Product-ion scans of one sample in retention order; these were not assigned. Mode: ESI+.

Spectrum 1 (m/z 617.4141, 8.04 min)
[[314.212,100];[302.212,78];[315.215,26];[303.214,22];[296.201,4];[316.218,4]]

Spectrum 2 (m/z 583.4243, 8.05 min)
[[298.217,100];[286.217,62];[284.201,29];[299.221,25];[287.219,18];[314.211,16];[296.200,9];[285.203,7];[288.197,6];[302.211,5]]

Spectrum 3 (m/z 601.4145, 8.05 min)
[[298.218,100];[314.211,94];[302.212,93];[286.216,63];[299.220,27];[303.214,23];[315.216,22];[287.222,8];[304.223,7];[285.200,6]]

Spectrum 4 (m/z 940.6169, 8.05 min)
[[314.212,100];[315.215,31];[628.415,10];[627.423,9];[316.208,6];[312.197,5]]

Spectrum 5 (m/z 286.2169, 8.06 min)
[[286.217,100];[284.201,21];[159.068,19];[175.063,11];[172.076,11];[184.077,6];[186.090,4];[185.083,4];[173.082,4];[160.072,4]]

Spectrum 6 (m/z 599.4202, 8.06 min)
[[298.217,100];[314.211,87];[299.220,68];[302.211,49];[286.217,28];[315.215,20];[284.201,17];[300.224,15];[303.215,11];[287.219,11]]

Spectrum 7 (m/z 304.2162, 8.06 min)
[[302.212,100];[159.068,23];[162.054,8];[186.092,8];[160.072,6];[172.075,5];[304.219,5]]

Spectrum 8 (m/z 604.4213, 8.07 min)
[[314.211,100];[315.216,46];[302.210,26];[316.218,14];[303.217,11];[288.192,10];[174.056,6];[299.218,6];[162.060,5];[172.079,5]]

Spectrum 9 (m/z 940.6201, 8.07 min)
[[314.211,100];[315.212,30];[627.415,12];[316.219,5];[320.192,5]]

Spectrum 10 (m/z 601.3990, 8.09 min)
[[314.211,100];[302.211,39];[298.217,39];[315.216,29];[286.216,20];[299.220,8];[288.196,7];[289.198,5];[296.199,5];[287.219,4]]

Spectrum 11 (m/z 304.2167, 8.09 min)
[[302.211,100];[159.067,26];[160.071,13];[162.054,10];[172.076,9];[186.090,7];[304.221,5]]

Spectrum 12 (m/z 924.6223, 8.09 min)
[[314.211,100];[922.008,64];[298.217,43];[315.215,19];[923.015,17];[299.222,11];[789.993,7];[627.414,6];[302.217,5];[313.192,5]]

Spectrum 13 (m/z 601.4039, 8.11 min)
[[314.211,100];[315.214,21];[298.215,16];[302.211,13];[286.216,12];[299.220,7];[288.197,6];[316.218,5]]

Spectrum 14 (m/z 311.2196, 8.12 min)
[[172.076,100];[159.069,83];[175.063,34];[158.060,34];[162.053,28];[184.076,25];[186.091,16];[296.201,14];[174.054,14];[160.075,12]]

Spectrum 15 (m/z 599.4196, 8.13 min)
[[314.212,100];[298.216,32];[315.217,29];[286.216,23];[299.219,19];[302.209,15];[288.197,11];[300.224,6];[296.203,4]]

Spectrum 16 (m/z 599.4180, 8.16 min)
[[314.212,100];[315.214,21];[298.216,16];[286.213,15];[302.212,10];[288.193,10];[284.198,7];[299.221,5];[287.219,5];[296.199,5]]

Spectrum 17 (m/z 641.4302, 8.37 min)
[[312.231,100];[328.227,96];[314.211,71];[329.230,27];[313.237,27];[315.214,26];[330.235,8];[286.179,8];[310.215,8];[216.101,5]]

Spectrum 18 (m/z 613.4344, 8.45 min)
[[298.216,100];[300.232,99];[316.227,92];[299.219,25];[317.229,15];[301.235,12];[312.233,7];[328.228,5];[314.209,4]]

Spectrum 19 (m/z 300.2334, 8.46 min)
[[300.233,100];[298.217,24];[159.068,14];[184.076,8];[172.076,7];[185.084,6];[186.090,2];[173.082,2];[160.072,2];[168.081,1]]

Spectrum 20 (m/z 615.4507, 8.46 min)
[[300.233,100];[316.228,85];[298.217,46];[301.236,22];[317.230,22];[299.220,11]]

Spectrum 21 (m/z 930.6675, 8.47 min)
[[316.227,100];[300.231,39];[317.230,28];[298.216,20];[631.450,15];[301.234,14];[615.453,8];[632.453,6];[299.221,5];[318.233,5]]

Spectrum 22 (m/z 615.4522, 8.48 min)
[[300.233,100];[316.228,72];[298.218,28];[301.236,20];[317.231,17];[299.220,8]]

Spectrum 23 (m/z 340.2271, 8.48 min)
[[340.228,100];[159.068,15];[198.092,14];[160.073,11];[184.076,10];[186.054,8];[172.077,8];[338.208,7];[158.060,5];[238.123,5]]

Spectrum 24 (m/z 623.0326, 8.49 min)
[[623.030,100];[540.006,83];[477.987,36];[393.972,33];[475.993,26];[298.215,25];[478.996,24];[558.017,22];[328.222,20];[455.990,20]]

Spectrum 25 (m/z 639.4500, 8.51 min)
[[340.228,100];[300.233,44];[328.225,23];[341.230,23];[298.214,19];[316.226,17];[301.235,12];[338.207,8];[324.234,6];[184.077,4]]

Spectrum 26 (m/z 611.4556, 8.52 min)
[[300.232,100];[316.228,85];[298.216,77];[312.231,20];[299.219,10];[314.211,8];[301.236,7];[317.231,6];[338.206,6];[328.229,5]]

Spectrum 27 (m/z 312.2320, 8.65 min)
[[175.062,100];[188.070,94];[312.230,78];[174.055,47];[160.074,38];[159.068,36];[176.067,35];[186.089,30];[202.086,28];[147.067,26]]

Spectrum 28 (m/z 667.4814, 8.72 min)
[[342.243,100];[326.248,99];[324.232,49];[343.246,22];[327.251,21];[325.235,7];[344.252,5];[330.208,5]]

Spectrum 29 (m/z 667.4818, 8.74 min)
[[326.248,100];[342.243,74];[324.233,31];[327.251,28];[343.246,20];[325.235,7];[328.252,5]]

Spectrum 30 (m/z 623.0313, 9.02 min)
[[623.031,100];[540.005,81];[477.988,56];[475.994,44];[455.986,41];[558.013,41];[393.970,41];[351.959,27];[413.977,26];[415.971,22]]

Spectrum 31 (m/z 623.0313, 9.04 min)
[[540.005,100];[623.031,95];[477.991,55];[558.017,46];[393.969,40];[475.994,31];[455.986,29];[331.956,27];[413.976,24];[415.971,24]]

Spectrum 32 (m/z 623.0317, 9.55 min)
[[623.032,100];[540.008,67];[393.973,37];[558.016,29];[475.993,28];[455.987,25];[477.986,19];[289.941,15];[373.963,15];[415.971,14]]

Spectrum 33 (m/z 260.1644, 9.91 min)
[[260.164,100];[175.063,23];[147.066,10];[188.067,5]]

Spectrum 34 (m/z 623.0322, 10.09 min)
[[623.030,100];[540.004,99];[393.971,52];[558.013,43];[475.991,42];[477.985,41];[455.983,35];[331.954,31];[413.977,29];[415.971,23]]

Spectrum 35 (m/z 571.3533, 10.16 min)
[[571.354,100];[411.206,35];[553.342,33];[313.097,28];[465.255,14];[554.344,13];[300.088,11];[412.211,11];[437.221,9];[301.094,9]]

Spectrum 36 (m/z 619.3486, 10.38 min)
[[540.006,100];[477.986,54];[475.995,48];[455.987,43];[558.010,37];[393.971,36];[415.970,25];[413.976,23];[331.954,21];[125.993,19]]

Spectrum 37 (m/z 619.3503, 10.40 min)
[[540.006,100];[477.988,48];[475.991,45];[455.988,37];[558.016,33];[351.956,31];[331.952,24];[415.971,24];[393.966,23];[329.957,22]]

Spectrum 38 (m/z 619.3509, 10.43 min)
[[540.005,100];[455.985,54];[477.990,53];[558.016,51];[475.994,49];[393.971,48];[415.978,41];[331.952,40];[329.957,29];[287.949,27]]

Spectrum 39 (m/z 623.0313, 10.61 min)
[[623.033,100];[540.005,76];[393.969,43];[477.989,42];[475.993,37];[558.016,36];[455.991,28];[413.974,25];[331.952,17];[541.011,16]]

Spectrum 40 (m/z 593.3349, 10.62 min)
[[322.071,100];[339.074,58];[337.093,41];[323.075,34];[561.344,22];[336.094,17];[593.331,17];[434.195,16];[340.074,14];[451.197,14]]

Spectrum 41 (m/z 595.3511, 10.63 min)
[[595.351,100];[322.072,41];[337.096,16];[339.073,14];[323.075,13];[335.078,10];[450.223,7];[579.358,6];[449.216,6];[561.347,6]]

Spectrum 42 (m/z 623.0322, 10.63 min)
[[623.031,100];[540.004,88];[477.991,44];[558.016,33];[393.970,33];[475.996,32];[413.978,28];[351.959,23];[455.990,23];[541.007,23]]

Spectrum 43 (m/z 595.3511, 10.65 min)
[[595.349,100];[322.072,58];[339.075,29];[337.094,25];[323.075,22];[449.218,16];[561.347,10];[463.238,7];[579.351,6];[434.197,6]]

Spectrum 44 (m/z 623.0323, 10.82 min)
[[623.032,100];[540.007,94];[558.016,53];[621.365,49];[393.970,43];[455.987,42];[477.989,38];[475.995,37];[413.975,33];[322.072,29]]

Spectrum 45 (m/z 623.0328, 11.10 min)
[[540.006,100];[623.033,86];[477.991,42];[558.015,39];[393.972,36];[331.955,36];[475.994,31];[455.991,28];[541.008,22];[413.976,21]]

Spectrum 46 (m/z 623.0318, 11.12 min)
[[623.031,100];[540.009,77];[477.990,45];[475.996,44];[393.970,38];[558.018,31];[413.982,29];[455.989,28];[351.963,21];[331.955,18]]

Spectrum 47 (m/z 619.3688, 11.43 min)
[[540.004,100];[477.986,50];[558.015,40];[455.988,35];[475.996,33];[413.977,30];[393.971,28];[331.954,24];[351.960,22];[457.986,20]]

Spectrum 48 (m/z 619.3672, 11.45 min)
[[540.005,100];[477.989,39];[475.990,38];[393.970,36];[455.985,34];[351.957,23];[558.016,23];[413.979,23];[415.974,17];[541.008,16]]

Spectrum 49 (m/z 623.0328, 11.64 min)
[[623.031,100];[540.006,86];[477.988,53];[475.996,45];[393.970,40];[413.975,33];[558.015,27];[455.986,25];[415.974,22];[331.955,18]]

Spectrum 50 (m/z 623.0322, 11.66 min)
[[623.031,100];[540.007,72];[393.973,38];[477.989,34];[413.979,27];[475.991,25];[455.988,24];[558.015,22];[331.955,21];[351.959,21]]

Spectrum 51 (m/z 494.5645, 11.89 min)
[[494.565,100];[242.280,5]]

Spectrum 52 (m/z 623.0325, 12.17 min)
[[623.029,100];[540.007,91];[558.019,65];[413.975,58];[477.993,56];[475.994,51];[331.952,51];[415.972,39];[455.993,35];[291.937,34]]

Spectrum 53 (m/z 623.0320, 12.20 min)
[[623.034,100];[540.004,68];[413.978,45];[558.014,36];[475.990,32];[393.969,30];[477.989,29];[331.952,24];[455.989,17];[353.960,16]]

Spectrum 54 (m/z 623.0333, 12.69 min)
[[540.005,100];[623.032,81];[558.016,39];[477.989,39];[455.988,29];[393.972,28];[475.993,27];[415.974,24];[395.966,20];[413.974,19]]

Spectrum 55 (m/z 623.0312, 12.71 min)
[[623.030,100];[540.006,91];[477.989,70];[413.975,49];[558.015,47];[393.969,43];[331.956,41];[475.993,39];[415.974,37];[455.989,35]]

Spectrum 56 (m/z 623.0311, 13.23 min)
[[623.031,100];[540.006,69];[558.015,46];[393.970,42];[475.991,37];[477.990,33];[413.978,22];[455.989,22];[415.975,19];[541.008,16]]

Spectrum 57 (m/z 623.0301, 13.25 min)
[[623.028,100];[540.005,83];[477.991,62];[393.970,47];[331.953,41];[558.013,32];[475.993,30];[455.989,27];[415.972,20];[332.955,18]]

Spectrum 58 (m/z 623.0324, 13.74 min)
[[540.006,100];[623.032,87];[477.991,53];[455.990,50];[475.993,50];[393.976,34];[351.962,28];[415.974,27];[125.991,24];[331.952,24]]

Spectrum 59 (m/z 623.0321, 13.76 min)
[[623.029,100];[540.006,85];[477.989,36];[475.996,32];[558.017,29];[393.969,29];[413.975,24];[125.990,17];[352.946,15];[455.987,15]]

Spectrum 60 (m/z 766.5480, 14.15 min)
[[575.505,100];[576.506,44];[577.505,14];[195.003,13];[265.253,8];[311.258,6];[121.102,5]]

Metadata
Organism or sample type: Pseudomonas aeruginosa
Acquired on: maXis
Medium: LB
Strain: PAO1
Material: bacterial culture
Health: cystic fibrosis lung isolate
Title: MicrobialIsolates CFlungs
Accession: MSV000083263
